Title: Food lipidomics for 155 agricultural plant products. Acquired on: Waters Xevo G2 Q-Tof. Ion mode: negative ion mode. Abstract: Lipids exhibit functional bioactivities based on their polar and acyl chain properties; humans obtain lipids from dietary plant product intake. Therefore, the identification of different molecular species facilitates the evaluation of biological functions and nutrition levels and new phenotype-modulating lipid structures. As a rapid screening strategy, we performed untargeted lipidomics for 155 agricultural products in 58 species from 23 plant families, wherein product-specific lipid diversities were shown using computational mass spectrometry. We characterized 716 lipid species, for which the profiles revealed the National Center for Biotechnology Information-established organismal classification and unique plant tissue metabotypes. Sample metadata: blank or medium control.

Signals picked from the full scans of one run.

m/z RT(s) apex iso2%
189.858 283 2.7e2 -
134.869 283 2.6e2 -
695.459 284 5.0e2 -
174.956 284 2.6e2 -
257.829 284 1.9e2 -
181.837 284 1.2e2 -
318.716 284 1.8e2 -
259.819 284 2.4e2 -
299.861 284 2.0e2 -
164.833 284 4.6e2 -
144.882 285 4.0e2 -
134.036 285 3.0e2 -
324.713 285 3.1e2 -
106.043 285 1.9e2 -
142.877 285 2.8e2 -
116.025 285 1.4e2 -
143.862 285 1.3e2 -
695.470 286 4.3e2 -
123.054 286 3.8e2 -
257.818 286 3.4e2 -
693.456 286 2.7e2 -
130.036 286 1.9e2 -
121.038 286 1.4e2 -
696.466 286 2.7e2 -
174.956 286 1.9e2 -
238.882 286 1.6e2 -
135.046 287 1.4e2 -
137.033 287 1.4e2 -
485.286 287 2.6e2 -
164.837 287 2.5e2 -
141.870 287 2.0e2 -
257.823 287 2.9e2 -
322.714 288 4.4e2 -
137.007 288 2.7e2 -
107.026 288 1.6e2 -
136.053 288 1.3e2 -
669.458 288 3.5e2 -
255.819 288 3.5e2 -
216.909 288 2.3e2 -
201.803 288 1.2e2 -
